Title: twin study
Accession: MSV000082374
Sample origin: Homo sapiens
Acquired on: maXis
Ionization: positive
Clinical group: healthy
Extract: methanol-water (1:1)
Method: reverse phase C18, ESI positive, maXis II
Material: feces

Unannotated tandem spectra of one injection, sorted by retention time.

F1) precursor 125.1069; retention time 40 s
#1 81.030: 10
#2 84.960: 9
#3 96.050: 9
#4 97.026: 7
#5 110.012: 5
#6 125.108: 100

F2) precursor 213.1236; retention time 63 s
#1 108.086: 10
#2 125.106: 7
#3 132.068: 6
#4 137.074: 14
#5 149.935: 8
#6 151.084: 5
#7 152.097: 16
#8 153.054: 6
#9 153.101: 31
#10 161.047: 6
#11 165.106: 7
#12 166.114: 6
#13 169.086: 8
#14 177.104: 12
#15 195.117: 7
#16 205.036: 6
#17 208.965: 8
#18 213.123: 100

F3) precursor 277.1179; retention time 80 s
#1 156.081: 19
#2 159.077: 10
#3 165.054: 10
#4 166.089: 9
#5 168.080: 12
#6 184.074: 15
#7 186.090: 100
#8 188.068: 17
#9 204.100: 14
#10 230.081: 38
#11 231.115: 13
#12 233.067: 11
#13 233.094: 12
#14 233.122: 10
#15 247.103: 25
#16 260.091: 27
#17 262.138: 12
#18 277.121: 58

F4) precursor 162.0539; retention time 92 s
#1 109.508: 9
#2 117.055: 5
#3 118.534: 13
#4 141.514: 9
#5 144.029: 13
#6 150.520: 8
#7 162.057: 100

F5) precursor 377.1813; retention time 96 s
#1 116.068: 11
#2 169.138: 3
#3 186.092: 4
#4 200.187: 6
#5 218.093: 3
#6 235.144: 22
#7 236.153: 3
#8 245.078: 3
#9 262.116: 5
#10 263.137: 10
#11 264.155: 4
#12 277.084: 4
#13 336.806: 3
#14 338.218: 3
#15 358.219: 3
#16 375.146: 5
#17 375.232: 4
#18 377.181: 100

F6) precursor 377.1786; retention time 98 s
#1 86.097: 9
#2 116.068: 16
#3 122.026: 10
#4 136.072: 14
#5 139.060: 10
#6 147.078: 8
#7 148.059: 8
#8 151.067: 12
#9 153.099: 11
#10 202.884: 8
#11 227.099: 11
#12 235.144: 15
#13 246.189: 11
#14 263.145: 19
#15 270.020: 11
#16 286.785: 12
#17 299.093: 9
#18 377.178: 100

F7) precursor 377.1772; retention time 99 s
#1 116.072: 5
#2 117.075: 3
#3 120.078: 5
#4 147.069: 3
#5 171.074: 3
#6 176.090: 3
#7 196.058: 3
#8 199.183: 3
#9 205.084: 3
#10 228.178: 3
#11 235.147: 16
#12 262.114: 3
#13 263.135: 9
#14 305.104: 3
#15 333.725: 3
#16 337.206: 7
#17 375.183: 3
#18 377.179: 100

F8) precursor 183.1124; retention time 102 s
#1 100.941: 5
#2 108.085: 6
#3 108.964: 5
#4 113.964: 8
#5 120.061: 7
#6 123.089: 5
#7 131.972: 14
#8 134.013: 5
#9 147.011: 9
#10 150.955: 7
#11 151.032: 6
#12 153.105: 11
#13 154.028: 5
#14 157.118: 7
#15 159.971: 15
#16 161.007: 7
#17 177.974: 5
#18 183.111: 100

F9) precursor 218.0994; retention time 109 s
#1 104.035: 10
#2 108.052: 16
#3 113.034: 57
#4 115.035: 9
#5 122.040: 100
#6 161.064: 45
#7 170.070: 84
#8 171.031: 27
#9 171.071: 14
#10 175.998: 10
#11 179.074: 10
#12 189.058: 13
#13 195.062: 10
#14 197.037: 10
#15 199.998: 9
#16 207.054: 69
#17 211.040: 9
#18 218.102: 16

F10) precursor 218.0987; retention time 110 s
#1 84.957: 11
#2 113.037: 50
#3 115.074: 6
#4 122.040: 100
#5 138.058: 6
#6 146.051: 7
#7 152.063: 14
#8 157.080: 7
#9 161.012: 16
#10 161.063: 38
#11 162.062: 8
#12 164.064: 7
#13 170.069: 93
#14 171.029: 7
#15 189.041: 27
#16 194.138: 7
#17 207.052: 65
#18 218.098: 23

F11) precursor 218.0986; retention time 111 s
#1 97.063: 9
#2 104.034: 7
#3 113.037: 48
#4 115.033: 5
#5 115.073: 6
#6 116.080: 5
#7 122.039: 100
#8 143.000: 9
#9 161.011: 9
#10 161.063: 25
#11 165.040: 5
#12 170.069: 33
#13 171.031: 11
#14 179.056: 6
#15 187.052: 6
#16 189.044: 20
#17 200.123: 5
#18 207.054: 49

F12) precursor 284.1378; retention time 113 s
#1 87.045: 7
#2 113.035: 30
#3 116.066: 7
#4 122.041: 38
#5 132.077: 6
#6 134.097: 7
#7 152.058: 22
#8 155.059: 13
#9 161.064: 82
#10 169.076: 6
#11 170.070: 100
#12 176.048: 6
#13 179.071: 6
#14 183.060: 5
#15 189.046: 15
#16 207.055: 20
#17 218.097: 36
#18 275.162: 6

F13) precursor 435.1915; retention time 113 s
#1 123.081: 12
#2 179.059: 54
#3 189.015: 15
#4 189.046: 23
#5 207.050: 16
#6 229.103: 11
#7 247.065: 14
#8 250.069: 12
#9 255.079: 16
#10 265.134: 14
#11 293.128: 100
#12 294.141: 22
#13 321.123: 36
#14 322.112: 12
#15 339.134: 95
#16 340.115: 12
#17 369.149: 15
#18 426.739: 16

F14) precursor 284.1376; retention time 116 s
#1 86.019: 7
#2 113.034: 21
#3 122.040: 35
#4 124.040: 7
#5 133.081: 15
#6 142.999: 15
#7 143.054: 8
#8 146.058: 7
#9 155.066: 13
#10 161.011: 25
#11 161.064: 27
#12 170.069: 100
#13 207.054: 9
#14 218.102: 12
#15 225.105: 7
#16 228.068: 7
#17 239.150: 7
#18 243.067: 10

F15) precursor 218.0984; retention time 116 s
#1 97.063: 7
#2 110.978: 9
#3 113.035: 24
#4 121.857: 8
#5 122.041: 100
#6 123.040: 9
#7 138.129: 7
#8 152.063: 8
#9 159.092: 8
#10 159.830: 8
#11 161.019: 8
#12 161.065: 46
#13 170.071: 48
#14 171.020: 8
#15 179.053: 21
#16 189.159: 7
#17 190.011: 8
#18 207.054: 25

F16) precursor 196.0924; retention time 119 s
#1 83.977: 11
#2 110.996: 13
#3 111.077: 12
#4 128.982: 12
#5 129.100: 10
#6 135.082: 10
#7 138.061: 28
#8 147.092: 11
#9 155.069: 8
#10 155.973: 7
#11 158.080: 12
#12 163.060: 9
#13 172.063: 10
#14 172.079: 10
#15 178.081: 14
#16 182.028: 10
#17 196.093: 100

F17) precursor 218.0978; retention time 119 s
#1 84.944: 13
#2 84.953: 10
#3 97.065: 18
#4 102.974: 15
#5 113.035: 70
#6 113.146: 20
#7 115.031: 12
#8 122.041: 100
#9 128.988: 32
#10 138.033: 17
#11 147.001: 11
#12 161.064: 76
#13 170.069: 71
#14 179.058: 16
#15 189.048: 27
#16 195.064: 12
#17 198.042: 13
#18 207.050: 28

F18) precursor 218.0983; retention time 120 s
#1 97.062: 21
#2 104.032: 25
#3 113.027: 11
#4 114.036: 17
#5 115.075: 31
#6 122.040: 100
#7 123.034: 12
#8 130.064: 11
#9 146.997: 21
#10 153.014: 13
#11 161.063: 51
#12 161.089: 16
#13 170.070: 74
#14 171.035: 15
#15 188.990: 15
#16 189.035: 18
#17 189.051: 25
#18 207.054: 81

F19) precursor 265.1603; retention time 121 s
#1 87.078: 100
#2 105.084: 35
#3 111.064: 11
#4 133.086: 15
#5 152.106: 13
#6 153.064: 13
#7 166.087: 45
#8 167.090: 17
#9 198.072: 21
#10 207.058: 17
#11 211.085: 13
#12 211.767: 13
#13 218.084: 20
#14 235.062: 11
#15 239.118: 13
#16 248.118: 14
#17 252.100: 12
#18 263.141: 36

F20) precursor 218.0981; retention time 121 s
#1 97.063: 23
#2 104.029: 13
#3 110.975: 32
#4 113.035: 77
#5 115.073: 39
#6 122.041: 30
#7 124.988: 11
#8 128.983: 25
#9 130.063: 11
#10 139.072: 11
#11 146.996: 51
#12 152.057: 13
#13 161.064: 100
#14 170.069: 34
#15 171.067: 13
#16 179.059: 27
#17 189.045: 29
#18 207.055: 48

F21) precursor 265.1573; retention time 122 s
#1 87.079: 69
#2 105.090: 26
#3 120.082: 16
#4 133.084: 34
#5 135.003: 18
#6 151.100: 19
#7 166.085: 100
#8 167.088: 20
#9 178.062: 24
#10 183.116: 20
#11 193.142: 16
#12 219.147: 19
#13 227.057: 16
#14 242.125: 19
#15 263.060: 18
#16 263.099: 22
#17 263.140: 35
#18 265.156: 82

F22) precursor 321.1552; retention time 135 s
#1 86.096: 21
#2 120.067: 13
#3 120.081: 15
#4 135.066: 12
#5 143.113: 15
#6 147.066: 14
#7 155.077: 12
#8 173.098: 17
#9 181.096: 20
#10 185.079: 15
#11 185.100: 14
#12 203.094: 56
#13 213.109: 12
#14 219.113: 32
#15 220.112: 21
#16 221.105: 29
#17 319.167: 55
#18 321.154: 100

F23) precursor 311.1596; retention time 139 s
#1 84.078: 1
#2 86.096: 1
#3 101.060: 1
#4 109.075: 1
#5 111.052: 1
#6 112.036: 1
#7 120.078: 1
#8 149.071: 1
#9 175.086: 1
#10 193.096: 2
#11 209.127: 4
#12 211.108: 2
#13 249.125: 1
#14 293.147: 1
#15 294.144: 1
#16 309.133: 1
#17 309.180: 34
#18 311.159: 100

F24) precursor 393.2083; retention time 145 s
#1 84.080: 9
#2 86.095: 7
#3 116.069: 7
#4 120.081: 9
#5 132.098: 8
#6 136.074: 12
#7 171.085: 7
#8 173.093: 10
#9 180.101: 13
#10 181.085: 9
#11 202.119: 11
#12 227.175: 8
#13 229.119: 14
#14 229.153: 12
#15 262.107: 7
#16 277.115: 9
#17 356.105: 8
#18 393.208: 100

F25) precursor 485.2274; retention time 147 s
#1 120.078: 11
#2 121.086: 4
#3 122.094: 9
#4 133.080: 3
#5 180.101: 37
#6 181.111: 7
#7 182.115: 6
#8 224.104: 4
#9 225.111: 6
#10 244.138: 4
#11 295.155: 8
#12 298.146: 4
#13 307.196: 3
#14 363.200: 4
#15 408.205: 5
#16 423.227: 100
#17 424.231: 15
#18 485.229: 4

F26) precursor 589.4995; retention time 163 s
#1 87.066: 20
#2 89.082: 100
#3 131.104: 8
#4 133.120: 92
#5 155.110: 11
#6 175.142: 7
#7 177.158: 40
#8 195.173: 9
#9 199.148: 9
#10 239.211: 13
#11 243.188: 11
#12 283.249: 11
#13 287.224: 12
#14 327.289: 8
#15 331.262: 8
#16 375.300: 7
#17 586.459: 16
#18 586.961: 9

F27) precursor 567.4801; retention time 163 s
#1 87.066: 37
#2 89.082: 100
#3 95.073: 10
#4 99.071: 8
#5 111.072: 14
#6 113.089: 7
#7 131.104: 8
#8 133.120: 89
#9 137.096: 9
#10 155.110: 14
#11 177.158: 50
#12 195.174: 11
#13 199.149: 10
#14 221.193: 14
#15 239.208: 7
#16 327.286: 10
#17 331.261: 10
#18 375.300: 8

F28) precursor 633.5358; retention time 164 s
#1 87.066: 20
#2 89.082: 100
#3 111.072: 15
#4 131.103: 7
#5 133.120: 92
#6 137.094: 8
#7 155.110: 8
#8 175.143: 8
#9 177.158: 27
#10 207.107: 7
#11 239.213: 11
#12 243.186: 9
#13 251.148: 9
#14 343.257: 8
#15 419.340: 7
#16 630.496: 61
#17 630.999: 32
#18 631.498: 14

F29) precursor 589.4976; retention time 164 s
#1 87.065: 24
#2 89.082: 100
#3 95.072: 8
#4 113.089: 6
#5 131.102: 5
#6 133.120: 72
#7 137.094: 7
#8 155.110: 5
#9 175.142: 5
#10 177.159: 25
#11 195.172: 7
#12 199.148: 13
#13 239.208: 8
#14 243.185: 9
#15 283.247: 8
#16 287.228: 9
#17 371.325: 5
#18 586.459: 8

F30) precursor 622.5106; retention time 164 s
#1 87.065: 23
#2 89.082: 100
#3 111.073: 8
#4 131.106: 9
#5 133.120: 74
#6 134.124: 8
#7 155.111: 12
#8 177.158: 33
#9 199.146: 13
#10 261.198: 13
#11 287.225: 9
#12 305.238: 13
#13 327.286: 9
#14 349.274: 13
#15 393.312: 26
#16 415.365: 7
#17 437.352: 21
#18 481.388: 26

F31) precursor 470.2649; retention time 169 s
#1 83.083: 8
#2 86.092: 8
#3 110.070: 8
#4 180.097: 12
#5 182.088: 7
#6 198.113: 13
#7 210.115: 9
#8 212.132: 8
#9 270.130: 7
#10 271.148: 8
#11 272.152: 12
#12 285.160: 12
#13 286.164: 11
#14 344.180: 17
#15 345.179: 62
#16 346.189: 14
#17 468.305: 17
#18 470.265: 100

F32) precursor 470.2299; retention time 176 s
#1 120.080: 1
#2 180.103: 3
#3 213.099: 1
#4 213.134: 2
#5 225.107: 2
#6 226.112: 1
#7 239.113: 2
#8 266.117: 2
#9 267.106: 2
#10 281.135: 2
#11 284.128: 2
#12 285.124: 2
#13 317.150: 4
#14 327.131: 1
#15 345.145: 100
#16 346.148: 18
#17 347.154: 3
#18 470.231: 14

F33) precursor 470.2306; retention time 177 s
#1 126.089: 4
#2 180.101: 5
#3 182.084: 3
#4 195.104: 3
#5 199.122: 4
#6 213.136: 3
#7 214.107: 3
#8 224.100: 5
#9 241.137: 3
#10 287.138: 5
#11 303.168: 3
#12 327.140: 3
#13 345.145: 100
#14 346.149: 21
#15 347.156: 7
#16 412.220: 3
#17 468.302: 4
#18 470.226: 22

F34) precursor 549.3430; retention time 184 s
#1 136.075: 6
#2 164.069: 6
#3 195.092: 7
#4 197.108: 7
#5 209.106: 5
#6 211.119: 9
#7 225.137: 33
#8 226.145: 14
#9 239.154: 6
#10 271.142: 6
#11 285.152: 6
#12 299.175: 100
#13 300.183: 86
#14 301.187: 19
#15 424.261: 6
#16 425.267: 10
#17 547.331: 13
#18 549.346: 65

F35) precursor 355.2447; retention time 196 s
#1 79.049: 9
#2 110.058: 9
#3 125.086: 11
#4 145.045: 10
#5 145.105: 9
#6 150.093: 10
#7 165.069: 8
#8 191.032: 12
#9 196.108: 12
#10 229.114: 11
#11 237.159: 9
#12 245.146: 14
#13 283.179: 11
#14 293.189: 16
#15 311.005: 9
#16 319.668: 9
#17 330.016: 9
#18 355.244: 100

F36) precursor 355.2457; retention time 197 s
#1 85.067: 19
#2 149.006: 10
#3 162.101: 10
#4 165.099: 13
#5 179.136: 10
#6 187.005: 7
#7 207.087: 11
#8 211.094: 11
#9 240.090: 11
#10 242.130: 11
#11 255.175: 7
#12 256.154: 10
#13 261.145: 11
#14 305.164: 8
#15 307.099: 23
#16 313.174: 5
#17 330.050: 8
#18 355.241: 100

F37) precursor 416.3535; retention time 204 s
#1 86.086: 8
#2 124.990: 8
#3 131.088: 9
#4 139.064: 8
#5 147.120: 11
#6 151.110: 12
#7 161.133: 17
#8 166.088: 11
#9 213.164: 10
#10 255.212: 28
#11 273.116: 10
#12 313.216: 8
#13 355.242: 8
#14 361.240: 9
#15 377.691: 8
#16 398.339: 13
#17 399.191: 11
#18 416.354: 100

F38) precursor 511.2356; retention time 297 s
#1 206.087: 5
#2 349.145: 5
#3 350.152: 6
#4 364.157: 9
#5 377.173: 12
#6 378.178: 19
#7 379.186: 11
#8 389.180: 5
#9 391.190: 18
#10 392.204: 7
#11 393.209: 24
#12 394.207: 5
#13 437.204: 8
#14 438.210: 9
#15 451.203: 7
#16 452.224: 32
#17 453.225: 13
#18 511.237: 100

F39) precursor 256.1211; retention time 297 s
#1 112.006: 4
#2 181.069: 6
#3 183.092: 4
#4 188.087: 4
#5 189.094: 8
#6 196.103: 13
#7 203.109: 11
#8 205.103: 6
#9 215.109: 34
#10 216.112: 5
#11 217.105: 10
#12 224.109: 12
#13 226.110: 100
#14 231.079: 4
#15 233.035: 6
#16 238.055: 5
#17 238.117: 12
#18 256.121: 9

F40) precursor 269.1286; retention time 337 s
#1 187.075: 7
#2 195.091: 9
#3 196.111: 7
#4 208.095: 7
#5 209.106: 14
#6 216.115: 11
#7 216.136: 10
#8 221.133: 7
#9 228.117: 51
#10 229.125: 32
#11 230.111: 24
#12 237.120: 23
#13 237.302: 8
#14 239.120: 100
#15 240.122: 14
#16 251.119: 38
#17 251.196: 8
#18 269.130: 61

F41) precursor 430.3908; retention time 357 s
#1 311.296: 90
#2 312.300: 12
#3 313.300: 3
#4 428.377: 2
#5 430.391: 100

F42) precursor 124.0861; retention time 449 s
#1 107.060: 6
#2 124.086: 100

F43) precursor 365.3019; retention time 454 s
#1 123.114: 11
#2 171.091: 14
#3 261.109: 6
#4 360.261: 9
#5 365.302: 100

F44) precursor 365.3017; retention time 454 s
#1 93.054: 13
#2 135.120: 10
#3 149.019: 11
#4 196.977: 13
#5 230.927: 7
#6 279.122: 9
#7 359.128: 11
#8 365.300: 100

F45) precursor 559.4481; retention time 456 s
#1 83.056: 7
#2 96.044: 13
#3 97.027: 15
#4 113.069: 9
#5 114.053: 51
#6 125.071: 16
#7 147.119: 4
#8 155.083: 8
#9 156.065: 30
#10 161.127: 4
#11 173.092: 47
#12 174.076: 36
#13 175.082: 4
#14 386.379: 100
#15 387.384: 34
#16 464.385: 4
#17 500.426: 5
#18 559.452: 15

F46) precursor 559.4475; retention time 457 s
#1 83.059: 7
#2 84.041: 7
#3 86.060: 5
#4 96.045: 23
#5 114.054: 24
#6 125.074: 6
#7 126.057: 6
#8 149.134: 7
#9 156.065: 24
#10 173.089: 28
#11 174.074: 16
#12 258.184: 4
#13 261.284: 5
#14 322.319: 5
#15 369.352: 7
#16 386.379: 100
#17 387.381: 35
#18 559.446: 24

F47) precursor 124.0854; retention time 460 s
#1 83.059: 6
#2 124.086: 100

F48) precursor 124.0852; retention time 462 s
#1 82.018: 7
#2 83.059: 10
#3 117.958: 5
#4 124.084: 100

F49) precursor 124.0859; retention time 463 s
#1 83.058: 11
#2 97.075: 8
#3 124.084: 100

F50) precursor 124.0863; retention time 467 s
#1 83.061: 10
#2 124.086: 100

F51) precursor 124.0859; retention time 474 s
#1 84.043: 4
#2 124.086: 100

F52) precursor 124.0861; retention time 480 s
#1 83.061: 16
#2 124.086: 100

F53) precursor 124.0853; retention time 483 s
#1 83.061: 5
#2 124.087: 100

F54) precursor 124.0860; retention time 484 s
#1 83.060: 6
#2 124.084: 100

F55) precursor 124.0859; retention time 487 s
#1 83.060: 5
#2 101.968: 7
#3 124.084: 100

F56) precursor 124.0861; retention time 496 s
#1 123.079: 5
#2 123.967: 6
#3 124.036: 15
#4 124.087: 100

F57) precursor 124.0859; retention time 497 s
#1 123.093: 11
#2 123.971: 6
#3 124.036: 14
#4 124.085: 100
#5 124.167: 3

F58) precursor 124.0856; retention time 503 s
#1 83.059: 13
#2 124.086: 100

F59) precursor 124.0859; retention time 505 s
#1 83.060: 10
#2 124.087: 100

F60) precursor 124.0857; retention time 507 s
#1 83.057: 13
#2 97.026: 5
#3 124.085: 100
